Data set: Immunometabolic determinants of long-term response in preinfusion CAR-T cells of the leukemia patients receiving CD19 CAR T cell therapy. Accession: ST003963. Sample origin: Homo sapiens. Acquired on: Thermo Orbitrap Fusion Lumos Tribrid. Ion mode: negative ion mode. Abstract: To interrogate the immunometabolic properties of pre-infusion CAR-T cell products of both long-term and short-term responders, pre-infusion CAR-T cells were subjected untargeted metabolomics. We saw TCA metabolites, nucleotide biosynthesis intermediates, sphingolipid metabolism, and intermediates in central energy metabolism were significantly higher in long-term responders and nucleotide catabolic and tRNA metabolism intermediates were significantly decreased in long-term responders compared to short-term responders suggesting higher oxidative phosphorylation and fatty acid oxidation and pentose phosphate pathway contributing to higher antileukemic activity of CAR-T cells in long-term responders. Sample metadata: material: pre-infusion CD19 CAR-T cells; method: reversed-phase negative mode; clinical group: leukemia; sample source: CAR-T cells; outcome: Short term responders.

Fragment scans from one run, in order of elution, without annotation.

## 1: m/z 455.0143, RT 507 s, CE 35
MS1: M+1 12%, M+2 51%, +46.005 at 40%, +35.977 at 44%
240.989 139
278.986 135
290.985 999
306.981 97
310.992 595
326.985 229
328.982 315
330.998 387
346.992 135
351.004 137
354.981 304
374.986 380
394.972 117
394.994 214
414.978 95
415.001 117
435.005 119
455.012 207

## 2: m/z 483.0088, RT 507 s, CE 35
258.998 490
272.995 407
278.986 349
279.004 747
290.985 955
299.010 740
314.986 481
318.980 999
319.016 477
338.986 798
342.980 529
356.977 472
358.992 629
362.986 505
378.999 373
382.992 579
402.979 341
483.009 369

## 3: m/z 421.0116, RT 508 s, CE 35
256.984 316
264.989 411
266.986 536
276.989 357
292.983 528
294.980 371
296.996 414
300.989 480
312.989 389
314.986 442
316.983 679
320.996 640
340.983 999
341.003 566
352.982 462
360.990 719
380.977 716
400.983 415

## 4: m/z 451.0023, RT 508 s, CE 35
116.928 452
240.989 495
246.998 600
266.986 497
267.004 812
278.985 688
287.011 626
302.986 847
306.980 999
307.017 580
314.986 394
326.986 743
330.980 541
350.986 824
370.993 460
390.980 484
391.000 411
451.002 475

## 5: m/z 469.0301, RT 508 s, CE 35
264.988 498
278.985 215
284.995 894
300.989 223
302.985 254
305.001 999
320.995 171
325.007 497
328.984 153
340.982 413
341.002 153
345.014 222
348.990 277
368.977 331
368.996 240
388.982 375
389.004 149
408.989 221

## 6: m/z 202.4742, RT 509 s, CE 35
62.016 68
92.996 69
99.925 204
116.928 999
116.995 570
117.928 206
135.005 74
154.992 266
182.987 332

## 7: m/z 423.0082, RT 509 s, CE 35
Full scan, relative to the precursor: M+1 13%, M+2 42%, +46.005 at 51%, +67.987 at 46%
266.986 187
278.985 999
298.992 736
302.987 101
314.986 258
316.983 210
318.998 290
322.994 111
334.992 89
339.005 108
342.980 342
343.000 98
362.987 337
363.007 85
382.973 102
382.993 213
402.999 179
423.006 172

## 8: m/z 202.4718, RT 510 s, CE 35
59.073 64
99.925 126
116.928 999
116.995 842
117.928 203
132.990 76
154.992 201
160.839 73
162.084 70
163.001 82
182.987 454

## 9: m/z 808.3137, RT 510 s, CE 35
100.014 501
105.930 592
112.985 639
116.928 999
167.117 684
168.073 873
185.876 829
224.003 854
238.015 831
272.866 881
288.112 826
310.372 852
328.899 877
361.927 855
408.766 955
497.800 896
499.266 884
501.053 845

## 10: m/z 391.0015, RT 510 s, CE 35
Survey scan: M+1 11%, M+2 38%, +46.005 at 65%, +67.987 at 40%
216.989 251
254.986 204
262.993 180
264.988 159
266.985 999
282.999 218
286.991 599
290.986 146
302.985 389
304.982 671
306.998 217
310.993 181
330.981 527
331.000 137
350.986 548
370.972 173
370.993 341
390.999 460

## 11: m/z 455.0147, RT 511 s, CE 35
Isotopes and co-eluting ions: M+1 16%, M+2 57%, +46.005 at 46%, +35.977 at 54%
240.989 123
278.986 134
288.988 90
290.985 999
310.992 528
326.986 239
328.982 320
330.998 352
346.992 120
351.004 153
354.980 263
374.987 370
394.973 150
394.993 189
414.979 159
415.002 130
435.007 106
455.012 236

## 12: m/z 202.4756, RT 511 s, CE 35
99.925 107
100.933 52
110.122 57
116.928 999
116.995 659
117.928 161
132.990 58
154.992 200
162.999 52
182.987 360

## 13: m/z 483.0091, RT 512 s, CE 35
252.988 432
279.004 996
290.985 999
299.010 741
318.980 960
319.017 459
326.986 416
338.986 880
339.023 415
342.980 401
356.977 663
358.992 728
362.986 732
374.986 391
379.000 425
402.980 591
463.003 380
483.007 472

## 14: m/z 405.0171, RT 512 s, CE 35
240.989 734
254.986 334
260.995 826
276.989 328
278.985 484
281.001 999
296.995 259
301.007 356
304.984 292
316.983 297
324.990 620
344.977 456
344.996 550
364.982 578
365.002 395
384.989 280
385.009 281
405.016 279

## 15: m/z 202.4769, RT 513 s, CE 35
58.027 66
86.074 57
99.925 143
100.933 67
114.949 63
116.928 999
116.995 624
117.929 125
128.032 68
154.867 56
154.992 203
182.987 321

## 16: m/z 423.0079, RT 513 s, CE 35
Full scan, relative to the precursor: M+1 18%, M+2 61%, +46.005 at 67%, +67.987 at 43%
248.996 88
266.985 189
274.993 82
276.989 93
278.985 999
298.992 685
314.986 275
316.983 191
318.998 350
334.993 111
339.004 81
342.980 326
362.986 310
382.973 96
382.993 247
402.978 109
403.000 140
423.008 147

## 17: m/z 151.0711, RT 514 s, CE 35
86.051 402
88.067 999
106.077 899
113.117 32
133.060 45
151.070 297

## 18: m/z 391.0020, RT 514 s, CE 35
216.989 171
254.986 136
262.993 95
264.989 117
266.985 999
286.992 545
290.987 195
302.986 359
304.982 571
306.998 151
310.994 154
322.993 122
330.981 381
331.000 110
350.986 492
370.973 132
370.993 289
391.000 317

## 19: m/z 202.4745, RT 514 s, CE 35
99.925 178
101.976 67
109.037 64
116.928 999
116.995 713
117.928 117
154.992 219
182.987 318

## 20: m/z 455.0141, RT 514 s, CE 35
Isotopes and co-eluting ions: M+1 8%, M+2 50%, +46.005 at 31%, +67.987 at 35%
240.989 126
290.985 999
310.992 581
326.986 228
328.983 280
330.998 441
334.994 85
346.992 120
351.005 148
354.981 257
366.979 106
374.986 330
394.971 97
394.993 229
414.979 127
415.001 124
435.006 121
455.012 184

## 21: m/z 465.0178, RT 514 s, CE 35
146.923 303
252.989 476
272.995 488
280.984 763
290.986 508
300.990 999
318.980 491
320.996 845
336.989 323
340.982 398
341.003 614
344.996 328
364.982 487
376.982 308
384.989 445
404.976 407
425.007 274
465.017 354

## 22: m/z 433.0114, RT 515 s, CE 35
240.989 608
268.984 945
278.985 356
288.990 999
306.980 519
308.996 635
312.990 534
324.990 346
328.983 314
329.003 368
332.996 570
352.983 835
353.003 440
364.982 262
372.990 572
392.977 391
413.006 261
433.015 285

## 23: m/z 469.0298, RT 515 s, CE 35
264.989 560
266.986 177
278.986 192
284.995 870
300.990 181
302.986 208
305.001 999
320.995 203
325.008 683
340.982 321
344.977 172
345.014 329
348.990 301
368.977 229
368.996 348
388.983 310
389.003 295
408.989 271

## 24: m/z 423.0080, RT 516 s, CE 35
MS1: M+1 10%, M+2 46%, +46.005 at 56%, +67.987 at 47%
228.989 92
266.985 114
278.985 999
294.999 88
298.992 725
314.986 246
316.982 145
318.998 270
322.993 95
334.992 90
339.005 72
342.981 300
354.980 75
362.986 288
382.971 82
382.993 223
402.999 184
423.006 215

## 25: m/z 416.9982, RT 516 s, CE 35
216.989 220
252.989 306
266.986 229
272.995 406
288.989 314
290.985 668
293.001 343
308.995 342
316.984 343
328.983 374
336.990 514
356.977 999
356.997 353
376.983 633
377.003 280
396.989 520
397.010 280
416.996 485

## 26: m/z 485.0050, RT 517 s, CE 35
290.985 570
300.990 548
318.981 365
320.996 456
336.989 342
338.985 572
340.982 999
341.002 311
358.993 373
360.988 519
364.983 401
365.002 378
376.983 473
380.996 316
384.990 662
404.977 523
424.984 639
444.989 395

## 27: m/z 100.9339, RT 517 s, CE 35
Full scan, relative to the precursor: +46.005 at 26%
57.034 26
83.931 419
100.933 999

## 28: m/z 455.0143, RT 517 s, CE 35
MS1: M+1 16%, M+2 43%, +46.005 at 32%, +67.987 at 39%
278.986 99
288.990 74
290.985 999
310.992 540
326.986 236
328.983 280
330.998 468
334.993 92
346.992 172
351.004 184
354.980 274
374.987 392
394.972 152
394.993 232
414.978 151
415.001 159
435.007 157
455.012 229

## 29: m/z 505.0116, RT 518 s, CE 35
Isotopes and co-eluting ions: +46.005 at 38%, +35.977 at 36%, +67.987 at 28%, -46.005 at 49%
281.001 167
290.985 291
292.983 187
318.980 202
336.990 289
338.985 206
340.982 999
356.997 184
360.988 493
376.982 397
380.996 360
384.991 178
404.976 546
424.983 421
444.990 567
464.995 421
485.001 367
505.008 547

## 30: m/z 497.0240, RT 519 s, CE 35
171.983 339
264.988 388
284.995 338
292.984 667
305.002 327
312.990 907
332.996 999
350.986 323
352.982 371
353.003 696
356.996 501
373.008 524
376.982 522
388.982 499
390.979 303
416.975 310
436.983 454
476.996 406

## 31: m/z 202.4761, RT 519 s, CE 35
57.998 64
67.890 62
99.005 116
99.925 176
111.946 87
116.928 999
116.995 728
117.928 216
149.998 71
154.992 271
182.987 427

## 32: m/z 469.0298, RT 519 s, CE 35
264.989 536
278.986 275
284.995 909
300.989 157
302.986 238
305.001 999
320.996 171
325.008 726
340.983 297
341.002 151
344.977 292
345.014 279
348.990 314
368.977 369
368.996 278
388.983 359
389.005 203
408.989 270

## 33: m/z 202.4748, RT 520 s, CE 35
58.899 55
72.881 54
91.018 52
99.925 166
105.986 55
115.000 54
116.928 999
116.995 542
117.929 139
154.992 179
182.987 301

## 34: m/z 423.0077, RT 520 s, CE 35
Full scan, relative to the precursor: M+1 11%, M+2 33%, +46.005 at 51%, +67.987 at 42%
248.995 99
266.986 104
276.990 68
278.985 999
290.985 78
296.996 75
298.992 706
314.986 249
316.983 135
318.998 340
334.993 85
339.006 80
342.981 293
362.987 325
382.993 252
402.979 107
403.000 142
423.006 222

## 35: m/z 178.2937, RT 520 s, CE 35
55.036 216
68.097 213
68.995 326
92.995 999
130.992 534
158.988 450

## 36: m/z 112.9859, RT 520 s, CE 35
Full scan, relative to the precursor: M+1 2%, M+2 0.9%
68.995 999
112.985 32

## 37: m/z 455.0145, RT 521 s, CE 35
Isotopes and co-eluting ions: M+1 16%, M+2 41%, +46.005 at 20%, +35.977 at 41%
240.989 126
288.989 81
290.985 999
310.992 539
326.986 215
328.983 187
330.998 417
346.992 85
351.004 140
354.981 257
355.000 74
374.986 295
394.972 109
394.993 214
414.978 117
415.000 178
435.005 199
455.012 198

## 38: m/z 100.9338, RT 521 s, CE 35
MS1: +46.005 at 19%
83.930 447
100.933 999

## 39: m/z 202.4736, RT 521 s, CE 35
57.932 57
58.034 57
71.041 67
99.925 159
116.928 999
116.995 650
117.928 183
121.039 68
131.828 69
142.078 66
154.992 159
160.201 69
182.987 316

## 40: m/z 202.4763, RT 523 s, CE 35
66.998 67
98.090 65
99.925 198
100.933 88
116.928 999
116.995 529
132.990 68
142.954 66
154.992 159
182.987 348

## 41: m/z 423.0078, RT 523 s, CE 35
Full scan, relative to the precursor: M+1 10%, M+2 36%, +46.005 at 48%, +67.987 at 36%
248.995 79
266.986 121
278.985 999
296.995 83
298.992 793
302.988 88
314.985 238
316.982 117
318.998 380
322.993 88
334.992 139
339.004 132
342.980 329
343.000 71
362.986 272
382.992 266
402.999 172
423.006 262

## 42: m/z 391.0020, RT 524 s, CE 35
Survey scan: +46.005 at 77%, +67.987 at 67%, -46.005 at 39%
216.989 161
262.993 109
264.989 120
266.986 999
286.992 571
290.987 123
302.986 376
304.982 202
306.998 154
310.993 135
322.993 143
330.981 378
331.000 96
350.987 412
351.007 129
370.970 96
370.993 315
391.000 491

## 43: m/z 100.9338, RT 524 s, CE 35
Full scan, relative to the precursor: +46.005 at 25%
57.034 36
83.931 418
100.933 999

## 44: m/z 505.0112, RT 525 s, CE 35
290.985 320
318.981 164
336.989 155
338.986 247
340.982 999
358.994 246
360.988 449
376.982 379
378.980 275
380.995 433
384.990 212
396.988 185
404.977 493
424.984 518
444.990 285
464.994 168
485.003 323
505.009 386

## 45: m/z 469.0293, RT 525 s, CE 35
264.988 543
266.985 165
278.986 202
284.995 860
302.985 205
305.001 999
314.986 163
320.996 172
325.007 667
328.985 159
340.983 280
345.014 270
348.989 236
368.976 229
368.997 231
388.982 335
389.003 208
408.988 249

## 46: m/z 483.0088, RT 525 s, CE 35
252.989 296
258.998 273
272.995 234
279.004 442
290.985 901
299.010 373
310.992 223
318.980 999
319.017 402
338.987 843
339.023 263
342.980 211
354.981 224
358.993 556
362.987 370
379.000 295
382.992 363
402.980 304

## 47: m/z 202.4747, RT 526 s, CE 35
99.925 175
100.934 85
116.928 999
116.995 630
117.928 187
154.992 199
155.011 76
165.799 60
182.987 292
197.945 71

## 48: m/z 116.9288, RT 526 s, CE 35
99.925 999
116.928 834

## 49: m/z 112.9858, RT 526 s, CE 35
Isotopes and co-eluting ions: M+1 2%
68.995 999
112.985 34

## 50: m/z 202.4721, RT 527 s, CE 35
91.120 70
95.997 69
99.926 93
116.928 999
116.995 547
117.928 157
119.134 62
128.871 59
154.992 214
182.987 241

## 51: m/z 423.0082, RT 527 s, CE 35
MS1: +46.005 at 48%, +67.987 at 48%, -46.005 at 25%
228.988 76
248.995 95
266.986 86
278.985 999
296.996 72
298.992 752
314.986 200
316.983 140
318.998 291
322.994 71
334.993 100
339.004 74
342.981 274
362.987 228
382.993 215
402.977 78
402.999 154
423.006 205

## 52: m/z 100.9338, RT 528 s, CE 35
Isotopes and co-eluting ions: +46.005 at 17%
57.034 19
83.931 365
100.933 999

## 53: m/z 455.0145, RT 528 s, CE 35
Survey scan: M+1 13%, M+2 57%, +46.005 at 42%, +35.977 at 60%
240.989 71
281.001 70
288.989 66
290.985 999
310.992 545
326.987 134
328.983 110
330.998 409
334.995 65
346.992 76
351.005 142
354.981 191
374.986 232
394.970 64
394.994 174
414.976 80
415.000 137
455.012 189

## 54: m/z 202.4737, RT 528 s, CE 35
61.905 62
89.880 67
95.978 83
99.925 231
100.933 95
116.928 999
116.995 582
117.928 222
154.992 167
163.079 70
172.849 68
182.987 366

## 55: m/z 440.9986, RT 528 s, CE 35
264.989 131
266.986 361
312.991 130
314.987 175
316.983 999
320.996 88
332.996 96
336.989 472
337.010 85
340.984 192
341.002 126
352.983 230
356.994 130
360.990 119
380.977 259
400.984 373
420.991 180
440.997 316

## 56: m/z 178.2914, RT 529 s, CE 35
56.002 174
75.959 149
78.891 152
79.016 146
87.864 156
92.995 999
97.924 178
111.005 266
130.992 235
139.000 177
158.988 314
159.005 175

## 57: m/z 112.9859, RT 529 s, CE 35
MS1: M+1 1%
68.995 999
112.985 31

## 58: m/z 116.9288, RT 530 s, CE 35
99.925 999
116.928 851

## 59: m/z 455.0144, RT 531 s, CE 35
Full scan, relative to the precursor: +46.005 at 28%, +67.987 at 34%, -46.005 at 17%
240.989 121
266.988 75
290.985 999
307.000 96
310.992 607
326.986 176
328.982 122
330.998 449
334.994 79
346.992 85
351.005 137
354.981 153
374.987 332
394.992 149
414.978 125
415.002 111
435.004 128
455.012 140

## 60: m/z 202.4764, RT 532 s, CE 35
99.926 165
100.933 105
116.928 999
116.995 700
117.929 201
132.990 93
154.992 207
179.890 68
182.987 393
